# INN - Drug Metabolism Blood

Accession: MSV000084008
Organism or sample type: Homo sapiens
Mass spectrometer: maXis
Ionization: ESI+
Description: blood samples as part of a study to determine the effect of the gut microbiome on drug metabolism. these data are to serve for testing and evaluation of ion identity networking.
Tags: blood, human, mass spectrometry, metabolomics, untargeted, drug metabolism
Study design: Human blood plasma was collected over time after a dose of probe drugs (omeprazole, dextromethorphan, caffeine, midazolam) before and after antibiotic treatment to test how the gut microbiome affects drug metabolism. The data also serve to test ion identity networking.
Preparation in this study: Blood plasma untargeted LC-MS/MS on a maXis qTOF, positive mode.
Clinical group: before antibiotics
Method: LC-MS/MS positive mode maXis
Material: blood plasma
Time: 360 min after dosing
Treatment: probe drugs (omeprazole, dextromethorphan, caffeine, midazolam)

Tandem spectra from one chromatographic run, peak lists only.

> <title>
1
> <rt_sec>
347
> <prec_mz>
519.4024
mass/charge|intensity
127.1091|35
129.0939|33
193.0873|26
221.1507|28
223.1720|25
238.1636|28
239.1615|999
240.1705|53
245.2233|37
247.1706|88
265.1727|28
293.2125|58
303.2271|251
304.2336|56
308.2480|26
321.2432|79
322.2437|33
349.3010|35
375.2117|28
375.3203|26
377.2684|83
390.9219|28
391.2809|25
505.4110|25
516.4144|64
517.3855|142
517.4380|35
519.4016|556
END

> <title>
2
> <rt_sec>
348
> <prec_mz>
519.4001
mass/charge|intensity
97.0995|35
121.1019|54
141.1228|30
157.1212|30
194.1660|36
235.1687|30
237.1435|65
238.9671|31
239.1596|999
240.1631|131
247.1700|95
269.1782|34
293.2097|78
303.1864|30
303.2319|187
304.2346|76
321.2342|48
377.2747|81
378.2701|37
380.2762|37
401.1461|36
459.4145|37
460.4302|36
475.1351|30
503.4073|48
516.3763|30
517.3879|83
519.4039|739
END

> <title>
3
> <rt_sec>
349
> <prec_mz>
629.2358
mass/charge|intensity
107.0861|62
161.0901|64
168.0599|59
225.0587|57
245.2220|66
254.0820|83
283.1187|95
293.0918|57
313.0910|60
331.1009|999
332.1028|354
337.1660|142
343.1026|380
344.1037|171
355.0692|85
371.0906|118
373.1817|69
379.1727|59
431.0995|67
470.2170|86
489.0447|60
511.3835|57
551.4672|55
563.3578|126
594.4083|59
611.2441|64
627.4609|60
629.2398|724
END

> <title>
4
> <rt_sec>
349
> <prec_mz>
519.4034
mass/charge|intensity
111.1163|30
125.0945|32
137.0978|23
141.1278|30
190.1754|30
206.1543|28
206.2037|28
221.1143|23
222.0398|28
237.1423|51
239.1124|24
239.1615|999
240.1662|105
265.1778|26
295.2693|30
303.2292|122
304.2414|34
317.0444|26
321.2511|42
331.3051|27
430.7871|26
468.4171|26
477.9688|23
485.4250|22
487.4152|42
503.4076|52
517.3813|136
519.3992|561
END

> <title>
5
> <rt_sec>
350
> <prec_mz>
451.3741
mass/charge|intensity
90.9748|53
121.0999|69
195.1005|49
207.1813|72
245.2249|43
264.9009|64
307.2653|61
315.2306|41
321.1600|33
391.3637|61
407.2416|31
413.2524|38
434.1466|30
449.1728|31
449.2827|48
449.3675|54
449.4031|56
451.3740|999
END

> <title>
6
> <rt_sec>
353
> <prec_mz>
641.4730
mass/charge|intensity
132.9802|117
215.1789|92
249.0520|70
255.1212|78
287.1021|75
307.2203|73
343.2243|105
350.2422|83
358.1974|70
359.2197|326
360.2029|87
361.2350|469
362.2344|78
388.1602|92
413.2318|70
434.2311|107
443.3562|83
462.1534|83
525.3884|66
541.0594|68
580.9789|80
592.5160|83
603.4446|90
603.5031|70
619.4991|119
621.4473|85
639.4600|858
641.4680|999
END

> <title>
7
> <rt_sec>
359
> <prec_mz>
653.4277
mass/charge|intensity
97.0383|30
158.9911|46
170.9927|33
179.0105|37
189.0038|50
189.1632|32
263.2359|42
269.1064|35
273.0785|44
279.0718|28
281.2478|144
285.1142|41
299.2636|60
335.1533|43
352.1749|39
371.1707|83
373.1898|181
374.1895|94
375.1876|67
389.1843|185
391.1978|999
392.1991|134
393.1464|34
393.1948|336
394.1953|38
616.4559|28
651.3511|28
653.4332|267
END

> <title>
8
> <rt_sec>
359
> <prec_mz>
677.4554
mass/charge|intensity
109.1006|25
302.2153|27
316.1570|21
325.2037|30
326.2142|22
337.1613|22
359.2100|29
361.2312|369
362.2325|65
414.1681|23
493.2651|23
516.4982|21
619.4850|31
639.4431|57
640.4562|38
641.4739|999
642.4762|383
643.4319|35
643.4750|68
648.3810|27
675.3686|23
675.4261|56
END

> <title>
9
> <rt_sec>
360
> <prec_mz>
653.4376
mass/charge|intensity
83.0854|39
170.9959|100
188.9996|35
203.0524|36
207.1683|35
230.0389|44
243.0469|32
253.2583|32
257.0753|40
263.2412|85
281.2448|175
299.2601|66
322.1798|43
345.1367|38
371.1703|101
372.1739|46
373.1840|246
374.1888|196
375.1781|67
389.1796|93
391.1960|999
392.2020|120
393.1914|271
394.2058|114
414.2343|39
485.3571|33
615.4578|33
619.4315|33
END

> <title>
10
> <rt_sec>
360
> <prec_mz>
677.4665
mass/charge|intensity
197.0827|24
213.1482|24
273.1929|25
300.7937|27
361.2332|430
362.2301|71
363.2376|27
380.1388|27
395.4680|25
402.7321|25
454.1730|23
477.3876|23
480.9794|24
562.3580|30
619.4085|50
627.2044|25
639.4624|80
640.4651|27
641.3879|33
641.4718|999
642.4054|25
642.4758|321
643.4782|151
654.9581|23
674.4784|31
675.3827|55
675.4146|48
677.4711|41
END

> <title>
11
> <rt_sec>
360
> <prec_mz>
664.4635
mass/charge|intensity
162.9072|171
247.0862|117
254.8247|84
297.0652|134
331.1152|94
355.1361|134
381.1614|94
385.1372|104
429.0948|90
435.4036|104
455.3616|137
481.5250|90
489.3556|90
543.0992|87
549.3898|101
585.3508|87
596.5079|104
617.9957|104
621.3788|84
627.3906|114
646.3762|124
646.4391|292
647.4367|144
647.5286|117
661.4258|278
661.5334|134
662.4407|144
664.4542|999
END

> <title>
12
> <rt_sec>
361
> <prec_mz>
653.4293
mass/charge|intensity
83.0882|41
149.1288|39
173.0082|37
195.0677|35
230.0501|31
263.2403|64
273.0601|49
277.0414|31
281.2401|89
299.2594|68
317.2723|33
371.1754|194
373.1377|33
373.1836|191
374.1892|73
375.1777|134
389.1821|158
390.1847|39
391.1965|999
392.2012|70
393.1898|226
394.1833|38
394.2148|32
395.1961|36
561.4913|39
579.5067|36
651.3798|43
653.4304|623
END

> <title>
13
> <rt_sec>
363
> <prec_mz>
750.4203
mass/charge|intensity
151.8329|63
184.0712|67
215.1423|90
255.2294|69
299.1329|69
310.1693|72
342.7708|72
356.1418|100
366.7620|67
401.8295|59
469.3601|78
491.1269|88
580.4492|100
603.8683|65
620.4322|74
620.4781|61
641.4520|65
663.4570|110
664.4777|59
675.4010|225
678.3965|59
693.3381|116
693.8029|76
709.3777|999
710.3832|652
711.3748|433
712.3734|362
713.3791|59
END

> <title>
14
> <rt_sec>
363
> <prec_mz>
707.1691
mass/charge|intensity
114.0635|30
223.0644|32
223.0882|23
226.8945|19
253.0253|26
267.0056|32
281.0413|36
297.0824|36
305.9011|19
342.0225|26
343.0202|28
355.0761|56
356.0643|37
357.0716|33
360.0328|42
372.1038|27
373.0439|19
373.0930|26
374.0985|33
393.1930|27
429.0855|33
431.0772|53
446.1298|25
447.1203|32
646.4170|30
647.4358|35
705.5181|29
707.1687|999
END

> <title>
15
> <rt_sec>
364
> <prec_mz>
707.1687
mass/charge|intensity
223.0619|14
224.0661|23
225.0620|18
287.0055|9
297.0815|9
299.0584|10
300.0639|22
301.0600|14
355.0665|29
356.0687|30
357.0642|57
358.0730|10
359.0223|9
361.2366|17
363.0169|12
371.0997|34
372.1028|40
373.0978|27
374.1159|13
430.0862|10
431.0876|15
445.1229|14
446.1285|14
447.1180|31
448.1132|11
641.4746|16
643.4805|9
707.1698|999
END

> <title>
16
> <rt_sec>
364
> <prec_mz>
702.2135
mass/charge|intensity
207.0302|101
223.0626|517
225.0374|116
266.9956|96
281.0509|212
285.0059|142
297.0809|260
299.0602|208
341.0177|187
355.0697|931
356.0673|206
357.0603|206
359.0255|146
359.2147|90
361.0298|90
371.1015|999
372.1005|204
373.0976|261
403.1688|93
429.0878|405
430.0900|290
431.0838|116
445.1202|365
446.1219|279
447.1157|141
641.4807|168
663.4518|342
664.4639|105
END

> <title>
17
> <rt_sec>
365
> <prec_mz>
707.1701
mass/charge|intensity
114.0648|11
123.0398|18
223.0633|34
224.0581|15
286.0100|14
288.0019|16
297.0843|13
299.0750|15
300.0740|19
301.0623|13
343.0161|13
355.0695|13
356.0757|11
357.0803|22
361.0285|28
365.1715|11
371.1013|49
373.1041|22
373.2247|12
374.0962|22
430.0895|19
431.0847|32
432.0870|12
489.4397|11
619.4933|11
641.4693|17
645.3163|13
707.1693|999
END

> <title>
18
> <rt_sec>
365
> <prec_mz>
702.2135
mass/charge|intensity
207.0293|156
223.0614|539
225.0395|146
256.0226|120
268.9938|208
281.0515|377
285.0099|196
297.0867|208
299.0605|796
300.0566|186
341.0135|125
343.0095|183
355.0682|662
356.0676|128
359.0269|271
371.0997|999
372.1039|163
373.0979|253
414.9912|123
429.0892|615
430.0909|171
445.1126|299
446.1221|259
559.5089|128
560.5435|135
641.4891|171
663.4491|896
664.4728|316
END

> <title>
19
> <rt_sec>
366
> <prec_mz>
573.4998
mass/charge|intensity
123.1158|131
159.1090|95
161.1310|91
165.1205|127
167.1068|131
195.1728|134
215.0503|108
265.2225|166
273.0140|98
321.2357|304
352.2519|104
356.9180|108
364.7808|124
378.7913|108
405.3700|202
411.3473|127
420.2191|101
435.4020|91
455.4129|108
457.3632|140
495.2848|104
559.4816|268
559.5195|153
560.4905|111
570.4108|108
571.3738|124
571.4858|104
573.5001|999
END

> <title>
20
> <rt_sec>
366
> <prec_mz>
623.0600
mass/charge|intensity
269.9323|37
339.2498|453
340.2520|156
393.9670|40
455.9830|52
475.9912|78
477.9885|59
540.0061|274
558.0168|97
619.4914|682
620.4932|999
621.4985|345
END

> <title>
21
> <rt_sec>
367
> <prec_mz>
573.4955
mass/charge|intensity
141.1224|63
183.2186|61
219.9354|56
234.2283|58
252.9897|63
274.1809|56
292.9820|75
315.2573|50
381.3499|54
389.3278|67
405.3799|119
406.3758|52
429.9338|69
431.7484|50
435.3863|56
441.3835|56
457.3510|59
493.0447|71
499.4742|65
523.4645|71
531.3681|63
553.4973|58
559.4124|69
559.4735|255
570.3846|52
571.3963|125
571.4254|98
573.4990|999
END

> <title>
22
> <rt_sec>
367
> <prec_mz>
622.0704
mass/charge|intensity
208.9592|27
212.9120|25
245.9323|25
246.9224|24
267.9442|25
269.9328|31
287.9503|23
303.2310|31
331.9543|30
337.2336|21
339.2505|414
340.2538|112
353.9518|21
373.9643|22
393.9747|31
413.9715|22
415.9569|22
455.9798|36
475.9951|35
477.9917|64
540.0022|110
558.0137|52
619.4911|999
620.3965|24
620.4946|550
END

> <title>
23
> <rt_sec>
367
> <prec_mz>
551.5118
mass/charge|intensity
80.9516|493
138.9115|413
211.2009|360
213.8280|400
222.8574|519
265.2579|413
295.2679|400
297.0745|453
315.2968|613
316.8907|559
322.8286|453
355.2669|453
363.3566|959
374.7950|373
414.3719|439
441.3094|439
468.6517|413
473.4279|519
489.3224|386
489.4698|866
515.4421|666
517.4641|999
533.3944|599
533.4481|386
535.4835|879
542.3290|519
548.6148|400
549.5443|400
END

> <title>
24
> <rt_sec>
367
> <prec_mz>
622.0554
mass/charge|intensity
248.9143|21
289.9433|20
339.2495|203
340.2579|42
393.9718|26
415.9712|22
455.9786|29
477.9852|46
540.0037|111
541.0074|24
558.0098|29
619.4921|999
620.4950|417
END

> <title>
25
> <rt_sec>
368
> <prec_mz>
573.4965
mass/charge|intensity
90.9738|93
135.1137|96
193.1960|93
201.1594|103
207.0970|129
209.1505|93
247.1707|100
273.1833|145
284.0845|109
296.2556|112
305.2873|90
311.1046|96
319.2630|96
365.2676|135
378.2473|90
391.3825|148
401.7292|96
405.3902|186
412.7908|122
446.9485|100
457.3529|148
459.3736|173
477.3892|167
499.4658|93
516.3140|129
559.4612|151
571.4313|280
573.4922|999
END

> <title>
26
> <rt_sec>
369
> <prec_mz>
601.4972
mass/charge|intensity
80.9515|263
125.0918|324
139.1441|350
178.9952|289
180.0012|280
193.1529|219
222.1239|202
226.1069|272
234.9666|254
238.8442|219
260.2029|228
260.8059|202
281.2335|219
282.2456|219
314.8563|315
316.7405|202
327.0921|219
372.7412|219
387.9169|254
445.0480|237
506.1353|210
519.2791|237
540.3489|228
563.5073|289
597.6070|245
599.3458|456
599.3921|307
599.4631|999
END

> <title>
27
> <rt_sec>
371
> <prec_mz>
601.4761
mass/charge|intensity
83.0868|93
85.9919|111
96.0862|65
135.1140|99
169.1249|77
177.1278|91
219.1712|59
281.2508|150
282.2563|71
299.2548|261
318.2122|61
321.2411|118
322.2455|61
405.3716|85
420.7133|75
462.3813|81
469.3676|75
485.3692|67
524.3007|61
545.4393|65
553.6907|75
559.5087|61
580.4828|115
581.5168|61
598.5987|69
599.0150|63
599.4691|774
601.4805|999
END

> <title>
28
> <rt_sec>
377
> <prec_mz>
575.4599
mass/charge|intensity
80.9481|86
173.1159|111
177.1599|123
179.1029|89
239.0093|117
259.1721|89
267.0789|92
291.1885|92
293.1737|96
301.2193|80
318.1885|102
320.2592|86
348.7353|92
363.7897|96
403.8371|86
404.9557|86
411.1797|92
421.3117|102
425.1985|86
478.3871|123
495.8492|89
511.9183|92
523.4458|108
541.4869|102
561.4874|89
573.4265|108
573.4735|401
575.4625|999
END

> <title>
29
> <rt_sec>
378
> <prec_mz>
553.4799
mass/charge|intensity
82.9444|36
84.0802|30
136.0166|31
141.1254|31
247.8591|30
273.1005|43
288.8210|28
298.3506|29
317.8351|37
376.1486|30
431.2587|30
433.3582|31
438.3771|29
489.4245|34
489.4621|34
490.7835|38
497.3723|38
517.4623|43
530.8710|31
533.1222|48
535.4747|35
535.5347|43
536.4782|56
543.3491|38
550.5321|30
550.6268|999
551.1112|28
551.6379|447
END

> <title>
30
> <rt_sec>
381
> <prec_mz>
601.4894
mass/charge|intensity
80.9489|340
183.1424|450
183.1718|384
202.9621|439
213.0961|329
235.9703|373
245.8548|329
261.1424|340
262.2275|362
263.8950|274
266.7507|428
266.8897|274
279.2025|395
279.2314|428
281.1129|307
283.8373|340
288.9264|318
299.2586|999
299.8419|351
301.9262|296
313.7500|351
327.8297|417
328.7281|329
329.2427|340
419.7515|285
426.1159|285
540.7532|318
557.4476|417
END

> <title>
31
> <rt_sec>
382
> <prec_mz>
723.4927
mass/charge|intensity
169.0728|21
270.7936|21
439.2009|28
440.2014|24
495.2237|44
495.2695|88
496.2728|34
545.7678|20
548.6307|21
551.3289|76
607.3876|114
663.4509|275
664.4459|53
665.4550|78
684.1150|23
685.2633|21
685.4364|999
686.4398|419
687.4385|45
690.0685|27
703.3286|20
708.4524|22
END

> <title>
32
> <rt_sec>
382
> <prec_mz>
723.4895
mass/charge|intensity
142.9042|22
198.8610|24
439.2058|44
495.2733|75
497.2720|42
551.3309|115
552.3339|66
607.4062|58
663.4552|251
664.4612|93
665.4748|42
684.1849|27
685.4333|999
686.3071|31
686.4431|372
703.4508|27
END

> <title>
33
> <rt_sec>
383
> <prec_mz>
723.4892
mass/charge|intensity
439.2059|40
495.2632|77
551.3268|71
552.3301|24
607.3892|118
663.4568|266
664.4540|118
665.4571|27
685.4351|999
686.4399|255
687.4412|29
END

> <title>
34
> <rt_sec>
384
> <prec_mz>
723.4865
mass/charge|intensity
383.1385|26
439.1980|46
495.2629|35
496.2685|52
551.3285|98
552.3314|44
607.3878|115
608.3992|38
609.3860|27
663.4539|346
664.4669|132
665.4694|24
685.4370|999
686.4417|295
687.4428|52
721.1780|21
END

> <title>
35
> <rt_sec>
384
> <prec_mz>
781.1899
mass/charge|intensity
116.1064|41
124.0694|40
184.0731|186
208.8904|37
211.0305|54
222.9933|53
243.8449|41
285.0286|40
355.0696|147
356.0704|126
357.0726|40
371.0830|40
371.1203|38
372.1006|55
373.0942|89
429.0886|62
430.1024|40
446.1273|141
447.0852|44
448.1302|55
597.4866|40
617.4919|48
663.4570|52
693.6935|61
737.4840|40
777.3925|43
779.5237|44
781.1860|999
END

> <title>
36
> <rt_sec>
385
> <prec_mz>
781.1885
mass/charge|intensity
184.0695|63
223.0628|28
224.0673|22
281.0495|40
284.0479|28
299.0628|21
300.0574|29
343.0200|28
355.0640|45
357.0604|38
360.0244|20
361.0327|25
371.0983|46
372.0965|33
373.0974|71
374.1017|25
376.1082|20
429.0785|23
430.1003|22
431.0925|30
432.0994|28
445.1256|28
447.1176|50
448.0774|21
548.4892|24
647.5500|21
729.1470|20
781.1888|999
END

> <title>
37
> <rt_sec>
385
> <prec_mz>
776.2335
mass/charge|intensity
149.0449|69
223.0627|525
224.0604|166
225.0564|94
239.0934|196
240.1011|78
258.8196|88
266.9958|335
268.0027|80
281.0505|149
285.0080|127
299.0564|317
300.0582|134
341.0140|198
342.0165|132
355.0660|595
356.0690|173
357.0676|347
359.0254|88
371.0987|999
372.1036|222
373.1010|189
415.0388|127
429.0846|144
431.0915|76
445.1143|349
446.1257|234
504.1022|76
END

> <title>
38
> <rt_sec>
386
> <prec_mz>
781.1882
mass/charge|intensity
116.1077|14
184.0730|44
223.0633|32
224.0596|16
267.0018|21
281.0510|30
283.0522|16
297.0795|26
300.0636|14
355.0684|53
356.0681|40
357.0668|35
358.0652|16
359.0198|23
371.1026|75
372.1017|54
373.0969|78
429.0882|13
430.0874|21
431.0839|22
445.1208|28
446.1306|20
447.1123|23
504.1009|17
663.4686|15
777.2310|13
779.4453|14
781.1873|999
END

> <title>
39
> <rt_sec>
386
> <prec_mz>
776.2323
mass/charge|intensity
140.0648|77
223.0654|253
225.0427|149
266.9943|134
281.0490|259
282.0511|115
285.0123|113
297.0810|527
298.0788|85
299.0549|376
300.0629|125
341.0129|89
355.0678|871
356.0689|410
357.0664|170
358.0573|87
359.0306|196
371.1029|999
372.1030|772
373.0958|415
374.0777|83
429.0897|480
431.1043|145
445.1167|370
446.1217|268
447.1335|79
503.1028|204
505.1011|153
END

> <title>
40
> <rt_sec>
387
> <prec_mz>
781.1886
mass/charge|intensity
124.0838|31
181.9518|21
184.0723|103
223.0574|27
225.0591|21
266.9940|22
278.8736|27
286.0152|31
298.0803|31
300.0517|21
301.0606|41
355.0712|108
356.0754|40
357.0630|114
361.0330|20
371.0999|95
373.1021|57
390.0725|19
429.0909|42
431.0857|31
445.1081|25
446.1125|30
447.1149|42
504.1058|21
505.1018|36
506.0868|35
778.2330|24
781.1879|999
END

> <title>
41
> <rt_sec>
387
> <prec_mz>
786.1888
mass/charge|intensity
124.0883|148
125.0872|82
184.0728|651
184.8855|107
263.9503|68
283.8366|157
284.8231|112
291.9456|77
321.9672|77
440.7277|71
441.7238|80
444.9365|75
463.1481|73
495.2609|130
499.2885|71
511.0082|71
536.9546|75
546.6822|116
632.5478|71
649.5590|75
663.4488|73
675.5641|75
782.1867|726
783.1837|999
783.3666|80
784.1884|817
784.5828|300
786.1826|260
END

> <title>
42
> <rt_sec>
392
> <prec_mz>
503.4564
mass/charge|intensity
173.1147|87
175.1510|127
184.8910|120
200.8589|67
239.2325|90
245.8560|120
247.8862|100
248.0030|73
251.1217|87
267.8734|77
272.9783|166
276.8390|113
280.7982|153
286.8096|93
302.7823|93
326.7943|97
334.8308|120
336.7407|90
373.0673|73
385.1493|97
443.2753|90
448.3040|93
458.9050|140
459.9757|107
461.9851|90
500.4131|83
500.7933|80
503.4597|999
END

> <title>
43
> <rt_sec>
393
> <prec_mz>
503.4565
mass/charge|intensity
80.9476|59
82.9432|63
90.9734|54
135.0162|79
152.9544|81
160.0652|83
216.9221|81
219.0712|97
224.9874|56
258.8219|61
275.0411|77
280.9643|72
300.8073|95
307.8061|63
317.0269|59
321.1683|79
321.2261|77
333.0230|77
333.1982|54
339.1419|61
383.7798|54
384.6721|72
411.0595|52
461.0102|70
461.2399|101
501.3371|131
501.3787|61
503.4538|999
END

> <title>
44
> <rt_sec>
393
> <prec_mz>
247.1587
mass/charge|intensity
80.9481|36
81.0588|29
107.9673|64
124.0618|59
124.0859|999
125.0882|82
148.0855|39
165.1062|134
175.0997|33
194.8598|36
206.1391|46
219.8773|36
END

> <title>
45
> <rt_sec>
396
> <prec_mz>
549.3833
mass/charge|intensity
80.9521|512
143.0982|794
182.8717|768
190.8992|692
221.1523|487
247.2433|974
263.1163|615
283.2882|974
283.8312|717
336.1451|999
351.1499|896
375.8457|666
385.1713|538
412.0228|461
422.2351|435
437.1866|589
489.1002|512
489.2641|615
504.9843|845
505.9971|410
509.0044|538
530.1111|871
530.4318|538
531.0827|666
531.6329|487
546.4434|768
547.2983|538
547.8481|974
END

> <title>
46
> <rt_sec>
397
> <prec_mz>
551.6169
mass/charge|intensity
82.9430|291
117.9594|270
119.0807|406
137.9678|302
138.9065|458
189.0457|312
222.9776|562
223.8894|447
277.1004|270
291.8718|291
298.3428|291
321.1708|343
324.1198|239
327.3310|364
371.1680|250
373.8001|374
377.8810|312
381.1853|260
394.3750|302
402.8851|291
431.9112|323
446.9566|260
537.5020|229
548.4691|250
548.6221|260
548.8586|426
549.0955|291
549.3922|999
END

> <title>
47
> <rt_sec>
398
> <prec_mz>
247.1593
mass/charge|intensity
80.9470|251
83.0577|49
122.0709|74
124.0855|999
125.0864|202
149.1126|61
165.1134|94
166.1106|40
189.1109|76
206.1376|61
END

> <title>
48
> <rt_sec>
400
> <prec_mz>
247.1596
mass/charge|intensity
80.9438|53
82.9484|63
90.9786|39
124.0865|999
125.0911|92
132.9925|42
148.0845|196
182.9719|26
183.9691|37
189.1115|59
217.8847|35
235.8889|34
240.8706|42
END

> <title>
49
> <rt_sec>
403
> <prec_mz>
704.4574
mass/charge|intensity
116.0458|174
198.8594|168
204.9441|174
205.0786|215
233.9077|201
250.8793|275
258.8058|161
263.1665|168
265.2846|188
314.7720|181
328.9367|208
358.0468|161
359.8498|161
366.9818|188
368.0300|342
373.0954|174
374.7336|181
402.7247|188
445.1259|208
448.9746|194
450.9736|168
484.2209|174
511.3950|174
604.1443|248
645.4666|174
667.3878|194
702.6695|194
704.4534|999
END

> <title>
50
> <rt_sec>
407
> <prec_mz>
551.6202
mass/charge|intensity
82.9447|666
175.0434|395
198.8590|437
217.0834|500
252.0814|541
260.8163|458
273.0208|437
284.7902|458
301.0547|583
311.3061|583
313.3303|707
319.1473|666
325.1422|437
337.1604|707
349.9742|999
370.9143|604
371.8130|541
380.9247|500
381.3071|541
410.7654|375
461.2147|458
468.3377|562
490.3251|562
511.0078|520
512.9142|395
513.3930|479
548.9828|479
549.6188|687
END

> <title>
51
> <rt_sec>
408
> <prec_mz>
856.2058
mass/charge|intensity
127.0731|102
149.9532|89
197.0113|86
223.0625|92
268.9445|108
282.0461|118
283.8438|204
299.0849|169
357.0459|134
373.0991|86
374.0850|162
400.7306|89
411.2141|89
445.1166|130
445.3333|108
482.7338|86
502.6819|102
566.3076|99
633.2120|111
686.9966|99
705.4689|102
713.0514|105
726.4651|86
746.5055|92
810.9193|86
824.1490|102
853.9235|102
856.2050|999
END
